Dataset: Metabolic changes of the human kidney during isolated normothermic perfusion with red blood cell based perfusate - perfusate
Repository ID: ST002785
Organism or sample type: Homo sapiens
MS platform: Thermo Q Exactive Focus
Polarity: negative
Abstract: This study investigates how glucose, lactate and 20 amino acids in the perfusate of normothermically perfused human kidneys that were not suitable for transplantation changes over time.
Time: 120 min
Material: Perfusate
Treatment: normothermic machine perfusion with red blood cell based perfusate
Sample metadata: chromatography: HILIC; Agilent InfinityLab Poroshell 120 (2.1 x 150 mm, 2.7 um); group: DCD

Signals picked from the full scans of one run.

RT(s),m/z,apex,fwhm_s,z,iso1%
90,261.134,5.5e4,2,-,-
90,463.095,5.2e4,3,-,-
90,182.046,1.6e5,12,-,-
90,538.643,1.5e5,2,-,-
90,420.418,1.3e5,2,-,-
90,249.186,7.6e4,2,-,-
90,541.456,7.3e4,1,-,-
90,173.072,6.3e4,40,-,-
90,133.992,5.7e4,13,-,-
90,150.009,5.6e4,2,-,-
90,137.024,5.0e4,14,-,-
90,161.072,4.3e4,28,-,-
90,212.165,3.2e4,3,-,-
90,539.432,2.7e5,2,1,31
90,220.146,2.6e5,1,-,-
90,269.212,2.4e5,2,-,-
90,238.343,2.4e5,2,-,-
90,271.228,2.4e5,3,1,22
90,508.743,2.2e5,1,-,-
90,329.152,2.2e5,2,-,-
90,378.192,2.1e5,2,-,-
90,447.348,2.0e5,2,-,-
90,248.080,2.0e5,2,-,-
90,183.139,1.8e5,2,-,-
90,465.359,1.8e5,2,-,-
90,256.192,1.8e5,2,-,-
90,225.186,1.6e5,2,-,-
90,222.315,1.5e5,1,-,-
90,495.406,1.4e5,2,-,-
90,313.238,1.3e5,3,-,-
90,226.007,1.2e5,4,-,-
90,299.370,1.1e5,2,-,-
90,302.984,1.1e5,3,-,-
90,429.301,1.1e5,2,-,-
90,493.390,1.0e5,2,-,-
90,425.364,9.6e4,2,-,-
90,519.406,9.6e4,2,-,-
90,145.051,9.3e4,2,-,-
90,167.108,9.3e4,4,-,-
90,197.154,9.2e4,3,-,-
90,312.379,9.0e4,2,-,-
90,346.168,8.6e4,1,-,-
90,250.343,8.3e4,1,-,-
90,295.227,8.2e4,2,-,-
90,215.165,8.2e4,2,-,-
90,178.880,7.8e4,7,-,-
90,331.149,7.8e4,2,-,-
90,577.484,7.6e4,2,-,-
90,155.071,6.8e4,5,-,-
90,273.170,6.3e4,1,-,-
90,201.149,6.2e4,2,-,-
90,205.123,6.1e4,2,-,-
90,555.154,6.1e4,8,-,-
90,155.108,6.1e4,4,-,-
90,74.033,5.9e4,80,-,-
90,397.332,5.1e4,6,-,-
90,173.082,5.1e4,3,-,-
90,229.145,5.0e4,4,-,-
90,483.369,4.9e4,2,-,-
91,467.375,2.8e5,2,1,28
91,309.171,2.8e5,2,-,-
91,445.333,2.6e5,2,-,-
91,169.087,2.2e5,5,-,-
91,167.020,2.1e5,5,-,-
91,244.137,2.0e5,2,-,-
91,169.123,1.7e5,2,-,-
91,537.416,1.7e5,2,-,-
91,449.364,1.5e5,2,-,-
91,213.150,1.3e5,2,-,-
91,463.343,1.3e5,2,-,-
91,143.071,1.1e5,4,-,-
91,221.082,1.1e5,4,-,-
91,255.630,1.0e5,1,-,-
91,370.169,9.6e4,2,-,-
91,591.463,9.4e4,2,-,-
91,254.622,8.9e4,1,-,-
91,439.343,8.6e4,2,-,-
91,511.400,8.5e4,2,-,-
91,453.177,8.2e4,2,-,-
91,217.145,8.2e4,3,-,-
91,186.077,8.2e4,14,-,-
91,573.452,8.2e4,2,-,-
91,517.390,8.1e4,2,-,-
91,389.137,8.1e4,2,-,-
91,447.134,7.7e4,2,-,-
91,343.212,7.7e4,2,-,-
91,521.422,7.3e4,2,-,-
91,329.189,7.1e4,3,-,-
91,391.285,6.9e4,2,-,-
91,183.103,6.6e4,5,-,-
91,201.113,6.0e4,6,-,-
91,257.176,5.9e4,2,-,-
91,421.332,5.9e4,1,-,-
91,211.097,5.4e4,11,-,-
91,371.244,5.1e4,2,-,-
91,185.118,2.8e5,4,-,-
91,308.060,9.6e4,16,-,-
91,575.468,9.0e4,2,-,-
91,183.015,7.3e4,5,-,-
91,173.118,7.0e4,6,-,-
91,325.201,6.2e4,2,-,-
91,75.009,9.9e4,6,-,-
91,150.056,9.7e4,17,-,-
91,364.056,4.7e4,19,-,-
91,359.180,4.3e4,4,-,-
92,127.897,3.7e4,17,-,-
92,306.014,3.7e4,9,-,-
92,125.900,8.5e4,3,-,-
92,168.050,5.0e4,13,-,-
92,111.000,4.0e4,23,-,-
92,142.996,3.8e4,12,-,-
92,183.005,3.4e4,13,-,-
93,157.050,9.0e4,20,-,-
93,96.976,7.3e4,9,-,-
93,114.020,3.9e4,16,-,-
93,355.166,1.3e5,5,-,-
93,332.084,9.2e4,24,-,-
93,123.989,6.9e4,19,-,-
93,123.012,4.4e4,4,-,-
93,124.040,4.0e4,18,-,-
93,154.947,3.3e4,15,-,-
94,133.051,2.8e5,17,-,-
94,234.976,2.6e5,20,-,-
94,99.006,1.4e5,16,-,-
94,368.082,1.4e5,17,-,-
94,236.971,9.6e4,17,-,-
94,370.061,8.7e4,15,-,-
94,159.869,7.4e4,14,-,-
94,428.103,6.9e4,16,-,-
94,438.138,5.4e4,13,-,-
94,117.019,4.8e4,16,-,-
94,156.991,2.4e5,25,-,-
94,137.036,1.1e5,17,-,-
94,83.025,5.6e4,14,-,-
94,148.906,4.6e4,11,-,-
94,123.902,2.3e5,17,-,-
94,247.990,9.7e4,14,-,-
94,125.900,9.4e4,2,-,-
94,147.066,6.4e4,15,-,-
94,147.946,6.2e4,13,-,-
94,145.098,3.6e4,11,-,-
95,101.024,1.2e5,20,-,-
95,173.009,5.2e4,13,-,-
95,304.079,5.1e4,10,-,-
95,169.025,4.2e4,9,-,-
95,392.043,3.5e4,12,-,-
95,224.096,3.0e4,15,-,-
95,181.009,6.2e4,15,-,-
95,85.029,6.0e4,29,-,-
95,88.040,3.1e4,24,-,-
96,103.040,1.6e5,18,-,-
96,146.908,1.1e5,12,-,-
96,179.918,7.6e4,12,-,-
96,181.917,3.8e4,10,-,-
96,235.974,1.0e5,17,-,-
96,125.900,8.6e4,11,-,-
96,235.954,4.8e4,12,-,-
96,232.979,4.5e4,14,-,-
96,240.064,4.3e4,4,-,-
96,123.027,4.1e4,12,-,-
96,199.824,3.5e4,12,-,-
97,115.004,1.8e5,22,-,-
97,116.072,4.3e4,28,-,-
97,211.059,4.8e4,15,-,-
97,176.817,1.3e5,14,-,-
97,113.097,8.5e4,9,-,-
97,153.992,3.4e4,25,-,-
98,178.815,2.3e5,12,-,-
98,143.035,4.1e4,21,-,-
98,135.047,6.3e4,18,-,-
98,156.912,3.1e4,21,-,-
99,242.176,1.5e5,9,-,-
99,223.020,5.7e4,16,-,-
99,268.031,5.5e4,13,-,-
99,180.999,4.5e4,15,-,-
99,159.157,4.4e4,3,-,-
99,129.019,1.8e5,10,-,-
99,113.022,1.2e5,15,-,-
99,180.813,9.8e4,15,-,-
99,140.919,5.0e4,13,-,-
99,119.070,3.5e4,13,-,-
99,122.033,3.1e4,29,-,-
100,105.019,6.0e4,17,-,-
100,164.056,4.6e4,18,-,-
100,201.822,4.4e4,12,-,-
100,119.000,3.7e4,24,-,-
100,143.991,3.4e4,16,-,-
100,217.878,6.9e4,7,-,-
100,143.021,6.8e4,18,-,-
100,244.897,5.5e4,5,-,-
100,254.961,3.4e4,16,-,-
100,101.981,3.1e4,15,-,-
101,92.034,7.3e4,31,-,-
101,292.115,3.0e4,15,-,-
101,360.115,8.1e4,21,-,-
101,142.917,5.4e4,15,-,-
101,163.076,4.4e4,9,-,-
102,145.087,3.6e4,10,-,-
102,127.001,2.1e5,20,-,-
102,241.106,1.1e5,8,-,-
